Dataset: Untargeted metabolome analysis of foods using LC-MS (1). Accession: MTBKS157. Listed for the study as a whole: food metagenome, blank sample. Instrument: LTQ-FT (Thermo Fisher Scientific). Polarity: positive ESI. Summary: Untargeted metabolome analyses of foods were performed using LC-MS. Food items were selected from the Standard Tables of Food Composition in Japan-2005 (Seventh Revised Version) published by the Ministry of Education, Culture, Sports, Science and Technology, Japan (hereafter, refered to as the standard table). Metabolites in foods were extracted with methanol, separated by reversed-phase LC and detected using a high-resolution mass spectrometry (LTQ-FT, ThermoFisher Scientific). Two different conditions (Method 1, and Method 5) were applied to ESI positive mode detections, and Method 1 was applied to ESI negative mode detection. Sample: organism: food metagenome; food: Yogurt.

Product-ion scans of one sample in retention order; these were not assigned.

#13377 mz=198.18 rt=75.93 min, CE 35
#m/z (Th),norm. int.
185.8985,81
181.0917,225
180.1010,601
178.0221,201
176.8759,70
169.9492,139
169.1263,215
163.0628,473
153.0068,65
137.1253,184
135.0688,134
128.0621,161
124.8622,457
123.0718,98
120.8895,481
113.8785,199
110.8778,346
108.8965,232
106.9414,554
100.0645,259
96.9144,999
95.0707,305
92.9490,459
86.0186,407
82.9984,468
71.0079,157
68.9754,435
67.0508,180

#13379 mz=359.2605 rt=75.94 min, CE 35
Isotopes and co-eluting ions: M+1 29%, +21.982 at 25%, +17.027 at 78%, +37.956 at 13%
#m/z (Th),norm. int.
341.3470,999
323.1373,87
294.8221,31
287.9208,35
247.3008,38

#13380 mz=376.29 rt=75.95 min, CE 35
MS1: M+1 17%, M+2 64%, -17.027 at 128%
#m/z (Th),norm. int.
359.1119,999
358.1668,659
348.2887,43
344.9940,72
341.4019,585
335.4147,160
327.2195,380
323.1664,183
313.2478,65
311.2596,70
304.2650,47
295.3636,85
277.1933,92
267.0327,58
262.1263,50
249.2103,150
226.9361,57
208.9999,69
205.1816,44
203.1303,48
189.0034,81
185.7816,43
180.9506,88
176.1013,42
168.9970,145

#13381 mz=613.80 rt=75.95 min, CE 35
#m/z (Th),norm. int.
609.2431,395
604.5960,869
596.4330,999
595.4085,918
583.2929,340
582.2258,447
572.2737,387
569.1946,169
560.3286,880
554.9444,488
553.1575,730
552.2241,267
549.5573,314
540.1287,359
521.8830,230
486.8910,176
480.7172,206
457.3038,240
436.9796,217
432.8773,296
403.7276,584
375.1786,531
360.9172,230
335.4158,380
234.8080,483
224.1814,513
217.2463,394
181.1902,262

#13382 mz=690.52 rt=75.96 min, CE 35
#m/z (Th),norm. int.
672.8682,188
671.6929,319
654.6306,672
643.6255,409
635.3415,837
634.6672,337
625.7915,278
623.1824,305
605.3854,999
596.8416,514
543.1631,430
509.0907,183
433.3807,617
409.6631,398
392.1630,222
327.1442,157

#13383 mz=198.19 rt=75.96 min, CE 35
#m/z (Th),norm. int.
189.0633,105
181.0276,144
180.0516,662
177.0755,143
168.0918,106
163.0560,181
153.9217,76
142.1604,127
139.1318,187
137.9584,72
135.0345,139
128.0268,122
125.0862,231
124.1105,213
122.0185,74
121.0406,652
114.0765,177
113.0935,93
111.0362,200
107.0601,776
96.9899,999
92.9632,798
85.8654,111
82.9015,741
80.9015,236
69.0132,330
66.9274,94
57.9898,72

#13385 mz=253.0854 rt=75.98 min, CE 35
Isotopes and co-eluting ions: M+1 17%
#m/z (Th),norm. int.
238.0696,132
235.2435,517
225.2682,77
217.1118,102
200.8631,44
195.1904,62
185.2038,120
173.0597,122
169.1573,72
152.0449,80
150.9327,999
129.0515,36
122.9724,36
99.1382,33

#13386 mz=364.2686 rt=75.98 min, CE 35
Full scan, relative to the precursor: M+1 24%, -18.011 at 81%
#m/z (Th),norm. int.
352.3065,107
346.8088,999
341.3651,124
329.3670,69
328.6863,205
320.7237,32
315.2068,126
305.1993,828
295.3285,72
240.9173,75
229.1978,125
223.2014,116
219.2195,67
203.0312,241
199.1464,76
196.9751,165
195.0816,32
192.2422,63
190.9033,35
185.0644,79
179.9259,38
179.1660,33
161.0240,58
154.8859,44
137.0000,93
134.9126,179
125.0432,32
119.0081,41

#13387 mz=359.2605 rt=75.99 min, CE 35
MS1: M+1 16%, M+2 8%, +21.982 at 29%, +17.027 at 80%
#m/z (Th),norm. int.
341.2581,999
265.0425,48
251.3023,122

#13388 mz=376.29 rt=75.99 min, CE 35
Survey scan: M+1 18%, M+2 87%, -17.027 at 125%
#m/z (Th),norm. int.
359.1360,589
358.4122,999
357.3733,71
348.3238,71
345.2024,335
341.3036,791
340.6858,121
330.9099,102
326.9381,398
319.3219,156
317.7418,225
316.0269,131
312.7550,151
302.0404,132
280.2104,106
272.9403,96
270.9914,145
239.0761,185
235.1628,101
202.7948,70
199.0786,121
195.2027,169
192.8331,70
190.0352,84
184.9866,71
140.9328,90
136.9953,131
118.0804,70

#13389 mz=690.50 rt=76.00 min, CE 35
#m/z (Th),norm. int.
672.6160,999
671.8721,885
660.5163,456
659.5970,254
644.3079,234
640.9012,352
639.6036,164
637.0559,520
631.9536,164
612.7453,103
598.0628,142
594.0391,382
433.2147,154
419.1763,114
379.2767,385
364.9775,148
330.9166,270
293.1885,261

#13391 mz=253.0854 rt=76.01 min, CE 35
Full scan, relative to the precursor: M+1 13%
#m/z (Th),norm. int.
240.9213,85
239.1364,52
238.1292,158
235.0120,592
225.0636,58
217.2015,135
211.2121,121
207.2604,99
197.1279,97
191.9338,38
169.1075,40
165.1600,41
154.9606,80
152.1777,44
151.0831,999
141.8902,54
141.0252,49
134.9534,79
129.0408,168
103.0337,52

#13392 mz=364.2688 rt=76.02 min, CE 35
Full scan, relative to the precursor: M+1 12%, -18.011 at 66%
#m/z (Th),norm. int.
349.0227,138
347.3979,850
346.6974,626
345.8882,999
328.9976,272
323.3652,211
320.2907,185
315.2064,79
305.1545,745
304.0623,65
283.1690,192
273.9749,91
265.3126,133
259.2033,90
239.2708,70
235.2134,58
225.2491,88
223.2807,58
216.1808,60
203.1538,309
187.1927,162
176.9423,104
161.1415,123
137.1614,198
132.9237,96
122.8765,94
114.9806,94
111.0566,78

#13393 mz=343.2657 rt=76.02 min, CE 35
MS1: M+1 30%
#m/z (Th),norm. int.
325.2519,999

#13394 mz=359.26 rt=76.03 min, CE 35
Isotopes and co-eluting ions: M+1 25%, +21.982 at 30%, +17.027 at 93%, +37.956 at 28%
#m/z (Th),norm. int.
341.3363,999
323.2822,50
265.2672,74

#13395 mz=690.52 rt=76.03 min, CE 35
#m/z (Th),norm. int.
672.9191,306
672.0530,999
665.0543,74
655.3456,175
654.5739,210
623.6564,230
618.4363,130
605.5743,221
593.3986,280
590.4305,203
587.4728,267
574.4755,223
548.6873,207
542.7071,603
522.1716,139
514.5975,102
437.2072,134
375.3182,93
371.1360,156
335.1215,197
184.7739,93

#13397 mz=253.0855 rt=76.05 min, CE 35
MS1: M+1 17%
#m/z (Th),norm. int.
238.1383,349
235.1526,570
225.1158,208
216.9164,80
206.8437,42
197.0419,69
179.0832,54
168.9360,38
167.1371,62
151.0855,999
135.8565,40
128.9473,45

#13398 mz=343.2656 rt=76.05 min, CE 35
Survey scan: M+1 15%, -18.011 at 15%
#m/z (Th),norm. int.
325.2688,999

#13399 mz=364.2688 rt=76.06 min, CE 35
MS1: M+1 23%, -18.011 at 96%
#m/z (Th),norm. int.
347.9339,420
347.2815,241
326.8478,159
320.2213,105
319.3091,369
305.1204,999
294.9529,239
284.9366,218
277.3066,165
276.0178,334
225.0407,183
219.0547,147
211.2381,305
209.0324,155
193.2209,108
179.9537,313
177.2035,196
171.1495,205
169.1615,326
165.1880,275
157.1542,264
147.0412,414
141.0043,153
138.0368,272
122.9360,90
120.9732,95
109.0132,156
105.0543,276

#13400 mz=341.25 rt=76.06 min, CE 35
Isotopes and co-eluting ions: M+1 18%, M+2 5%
#m/z (Th),norm. int.
332.1563,39
323.3436,999
247.2256,37

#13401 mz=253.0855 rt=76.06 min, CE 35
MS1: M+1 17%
#m/z (Th),norm. int.
239.2262,45
238.0826,161
236.1451,303
235.2052,409
226.2746,56
217.1476,97
197.1128,48
174.8778,71
167.8262,106
154.1439,56
151.9014,392
151.0330,999
146.9875,62
139.9088,32
114.0066,37
97.0367,31

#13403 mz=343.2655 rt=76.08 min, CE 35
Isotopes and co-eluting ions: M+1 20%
#m/z (Th),norm. int.
325.2442,999

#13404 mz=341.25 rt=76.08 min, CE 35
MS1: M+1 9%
#m/z (Th),norm. int.
323.3459,999
149.0250,32

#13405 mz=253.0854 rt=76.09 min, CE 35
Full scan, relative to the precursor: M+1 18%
#m/z (Th),norm. int.
239.2481,73
236.0990,263
235.2533,247
230.0538,48
226.0423,51
225.0863,197
218.1015,86
217.1586,114
189.2064,36
186.2275,30
171.2168,38
170.0669,96
169.1016,55
166.9769,35
163.1572,31
152.9790,45
152.0195,237
150.9423,999
147.0173,71
109.0908,37
99.0790,49

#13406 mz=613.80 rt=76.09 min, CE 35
#m/z (Th),norm. int.
596.1233,999
592.4193,243
587.8768,249
578.4427,297
571.8734,65
570.1418,356
560.2890,59
555.0555,108
553.2407,236
546.3419,142
483.1568,97
480.1624,59
473.5068,65
465.9757,198
464.1275,353
423.2408,72
400.9767,173
399.3461,107
362.2059,176
358.9476,65
353.1191,170
331.3071,84
314.9935,126
249.9128,101

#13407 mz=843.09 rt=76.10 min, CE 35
#m/z (Th),norm. int.
804.8594,999
596.8070,757
262.8192,670

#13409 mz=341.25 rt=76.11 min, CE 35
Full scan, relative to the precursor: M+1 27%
#m/z (Th),norm. int.
323.2830,999
125.0057,36

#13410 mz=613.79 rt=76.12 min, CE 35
#m/z (Th),norm. int.
596.0933,999
578.2957,542
575.1521,407
569.6309,307
568.8833,280
517.1956,677
506.9334,149
449.3941,144
249.0952,223

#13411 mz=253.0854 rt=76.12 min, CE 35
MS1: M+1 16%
#m/z (Th),norm. int.
236.0146,322
235.2086,999
196.8915,480
152.0675,219
150.9286,379
133.1774,98

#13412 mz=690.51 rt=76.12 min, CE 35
#m/z (Th),norm. int.
672.4475,999
644.4866,106
629.8416,304
574.7952,274
570.6155,94
547.3970,137
320.6611,250
205.9728,242

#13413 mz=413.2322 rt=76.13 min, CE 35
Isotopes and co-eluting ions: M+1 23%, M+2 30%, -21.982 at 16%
#m/z (Th),norm. int.
395.3519,999
380.8290,168
377.3878,124
367.9004,51
367.2035,42
335.1723,107
319.1804,48
313.0084,106
311.9441,70
311.3104,50
297.2053,98
291.2052,100
283.1965,126
271.2801,139
269.9854,64
269.1776,143
265.2640,197
263.2661,45
257.0921,141
255.1964,77
242.9789,57
238.0484,107
235.2502,105
228.9155,50
191.0305,36
178.9894,52

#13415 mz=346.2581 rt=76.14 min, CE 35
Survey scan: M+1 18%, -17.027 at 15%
#m/z (Th),norm. int.
329.1170,443
328.1892,999
315.0680,216
309.3566,170
293.2967,875
290.0864,66
284.3509,85
279.2375,207
275.3342,780
270.2436,70
268.9103,185
266.8598,116
241.2416,262
235.1646,87
227.1022,229
225.0573,87
223.2660,105
221.2434,400
217.0148,78
211.1411,214
207.1483,74
197.0447,219
194.9734,145
183.1037,74
176.9399,144
169.1976,169
165.0591,76
146.9290,162

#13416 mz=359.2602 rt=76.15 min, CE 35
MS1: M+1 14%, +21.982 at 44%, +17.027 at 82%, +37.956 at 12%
#m/z (Th),norm. int.
343.1094,303
342.2723,999
341.3926,170
329.2665,70
324.4012,47
311.2663,75
296.2144,45
293.1678,134
289.3359,84
275.1935,146
262.1810,44
253.2251,77
245.8756,47
241.2366,54
239.1731,74
235.2186,87
233.0569,72
224.7815,91
219.1328,90
215.0943,70
211.1134,58
204.9308,61
197.0240,48
182.9183,160
175.1012,67
161.0754,41
147.0009,51
126.9932,54

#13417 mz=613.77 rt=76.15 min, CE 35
#m/z (Th),norm. int.
596.3735,271
595.5095,999
585.1040,244
578.4198,379
577.2929,733
576.5417,292
570.4023,175
567.3145,400
550.0364,183
539.3663,165
525.2383,111
509.1108,224
508.2977,252
507.2593,160
497.1005,207
495.4736,232
467.7758,300
449.2170,177
445.9112,128
443.1068,225
438.7068,140
409.9662,194
398.4469,191
396.7007,237
394.3557,172
322.2709,140
307.2095,165
269.1324,96

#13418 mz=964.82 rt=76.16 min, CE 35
#m/z (Th),norm. int.
947.4749,274
936.6339,483
922.0056,223
910.0564,258
906.6851,120
903.5231,266
901.8472,370
901.0646,999
885.0150,63
883.7808,224
868.6027,135
822.6737,97
816.7729,575
760.0049,139
742.3575,352
698.8776,439
646.3600,105
644.7183,490
606.0989,56
596.5246,81
572.1292,285
548.1290,195
539.6098,75

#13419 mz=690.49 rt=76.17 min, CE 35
#m/z (Th),norm. int.
673.2726,738
672.0601,595
662.9166,91
658.7967,363
654.9960,151
654.3260,151
652.1599,920
630.9907,267
628.3029,999
581.3134,221
577.3467,291
522.5939,139
487.1554,259
451.3463,126
305.1378,145
195.1324,217

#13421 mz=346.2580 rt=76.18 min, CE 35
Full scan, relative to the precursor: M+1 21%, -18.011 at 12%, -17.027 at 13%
#m/z (Th),norm. int.
329.2065,407
328.2401,999
315.2450,147
310.9886,151
310.1447,371
308.1885,130
300.7180,128
297.1344,95
293.2338,657
282.9084,63
275.3392,220
271.3285,156
255.0011,217
251.2705,61
239.2667,62
237.2669,65
235.0542,135
232.2668,139
230.9707,83
228.0770,102
223.1385,247
211.1285,174
197.2237,185
195.1650,120
182.8839,67
178.9767,77
141.0903,75
138.8542,71

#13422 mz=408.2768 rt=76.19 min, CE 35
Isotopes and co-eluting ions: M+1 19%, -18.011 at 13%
#m/z (Th),norm. int.
391.3021,53
390.3651,999
373.2675,181
372.6522,33
359.1097,111
348.9913,43
341.3302,81
337.2948,307
323.3317,596
295.1962,111
290.2598,30
283.0972,190
263.1949,56
248.2582,88
247.3053,41
233.2523,30
227.1454,166
225.0866,96
217.0959,37
193.1985,62
140.9594,38

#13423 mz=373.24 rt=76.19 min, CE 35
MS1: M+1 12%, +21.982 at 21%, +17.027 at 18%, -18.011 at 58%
#m/z (Th),norm. int.
355.3348,999
354.6911,93
346.3860,88
342.2655,38
341.2728,92
337.2878,234
327.1585,90
312.1126,267
311.2751,69
292.2423,40
285.0376,91
279.2244,99
257.3083,57
239.1085,45
213.0534,44
157.0608,39
143.0700,83
130.9677,45

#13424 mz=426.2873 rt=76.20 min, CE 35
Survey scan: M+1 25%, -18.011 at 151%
#m/z (Th),norm. int.
411.0016,77
408.2949,999
407.3159,198
395.0639,316
391.2010,480
380.9908,48
380.1923,43
374.8942,47
361.1985,41
357.1973,76
354.3429,65
311.2025,91
310.3024,45
307.3026,166
305.0475,42
295.2780,87
285.3421,113
281.2345,243
270.1240,234
242.8169,68
241.0918,47
227.2085,141
219.0406,42
187.0925,65
171.0139,82
169.9819,65
168.9366,108
138.8178,217

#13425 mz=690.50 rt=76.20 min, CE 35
#m/z (Th),norm. int.
672.4031,999
634.2886,754
593.3334,516
528.4506,164
511.1679,209
412.3808,166
378.3975,397

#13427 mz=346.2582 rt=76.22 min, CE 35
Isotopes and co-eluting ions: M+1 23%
#m/z (Th),norm. int.
329.2265,437
328.1002,999
315.2685,173
311.3343,205
305.0961,56
297.0696,99
275.2191,659
241.1198,360
238.9939,191
225.2235,92
216.8759,74
211.0804,206
199.1548,182
194.2105,67
175.1607,93
167.0336,48
155.0744,58
122.9276,136

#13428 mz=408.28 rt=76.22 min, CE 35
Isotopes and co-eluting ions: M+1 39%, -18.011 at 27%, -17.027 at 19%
#m/z (Th),norm. int.
392.4445,38
391.2290,100
390.2732,999
366.8485,54
358.8830,80
355.3813,209
345.7336,53
337.1494,33
322.0719,30
287.9265,36
284.9590,48
281.2749,55
272.9034,91
269.1617,50
268.1791,45
265.2862,123
263.2189,46
255.2978,52
249.0009,74
240.9311,46
201.0989,34
155.0813,37

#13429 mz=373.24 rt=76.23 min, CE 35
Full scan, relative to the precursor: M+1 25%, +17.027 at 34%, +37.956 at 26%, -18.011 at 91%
#m/z (Th),norm. int.
355.8726,75
355.1685,999
343.1677,51
338.2527,140
337.0257,103
317.2162,78
312.0311,64
299.1051,49
281.2806,185
279.1259,77
271.1699,194
269.1814,55
264.9899,117
261.2964,56
257.0995,61
244.7430,121
231.1128,255
229.0318,108
223.1693,57
214.9262,219
211.0828,128
200.8468,126
197.1125,108
183.0527,70
169.0876,147
162.9996,57
119.1404,65
116.8482,47

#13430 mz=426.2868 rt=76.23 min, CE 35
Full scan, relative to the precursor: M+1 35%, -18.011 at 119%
#m/z (Th),norm. int.
417.2953,41
416.2187,79
410.3470,30
408.9841,349
408.0961,999
398.2439,64
393.4428,67
389.8094,30
376.2668,30
367.3421,75
365.2831,44
363.1140,54
359.3055,64
343.3696,94
341.2289,57
324.1882,82
312.3002,53
308.0774,34
297.2851,151
293.8050,107
281.3457,161
271.7888,53
267.9902,92
264.1094,84
248.2635,48
225.8644,33
180.1051,86

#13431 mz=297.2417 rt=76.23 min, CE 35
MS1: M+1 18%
#m/z (Th),norm. int.
279.2389,999
261.2171,56
239.0964,88
197.0527,64
152.9956,34

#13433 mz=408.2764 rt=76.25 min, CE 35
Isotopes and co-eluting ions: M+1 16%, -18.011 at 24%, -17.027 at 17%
#m/z (Th),norm. int.
391.0492,107
390.2086,999
376.1738,34
373.4534,39
372.6674,238
369.8347,80
363.1461,88
354.9535,140
341.2539,123
337.3401,111
332.6743,57
323.3433,277
319.2748,32
313.1392,65
295.1055,47
289.0574,43
269.3239,32
265.2860,56
262.9905,43
257.1034,66
253.2671,54
247.2810,57
241.0790,50
222.0420,56
209.0001,50
201.0296,109
187.1464,36
185.1347,59

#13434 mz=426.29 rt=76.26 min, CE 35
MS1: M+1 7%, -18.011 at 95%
#m/z (Th),norm. int.
416.8541,257
411.2722,90
409.3183,39
408.2095,999
395.1503,102
385.3275,104
381.3124,47
380.1703,110
378.0596,90
375.4506,112
364.1956,118
358.9828,69
344.1459,82
333.2924,58
324.2784,45
322.0847,72
312.9532,76
265.9103,52
241.8584,69
241.1428,86
232.1544,82
215.1530,56
188.8777,39
130.0113,85

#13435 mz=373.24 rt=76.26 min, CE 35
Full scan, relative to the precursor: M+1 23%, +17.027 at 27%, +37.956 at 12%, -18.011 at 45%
#m/z (Th),norm. int.
356.0418,84
355.1745,999
354.2954,44
342.2905,153
337.3363,232
331.9554,65
329.0295,107
326.9796,53
323.1670,72
311.3499,34
299.2911,38
297.3120,45
285.0548,39
279.0128,277
267.8578,47
265.2766,37
264.1185,73
247.3114,42
239.2893,51
173.1438,96
161.2037,54
158.9601,33
122.9432,78

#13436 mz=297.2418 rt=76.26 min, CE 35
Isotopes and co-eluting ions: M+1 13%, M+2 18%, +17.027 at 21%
#m/z (Th),norm. int.
279.1687,999
261.2769,34
250.7167,30
239.2271,70
237.2107,34
196.9479,47

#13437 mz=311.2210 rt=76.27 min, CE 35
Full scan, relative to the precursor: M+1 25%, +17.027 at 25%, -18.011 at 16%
#m/z (Th),norm. int.
293.2514,999
275.1730,185
253.1233,36
247.1786,30
211.2133,32
168.9787,32
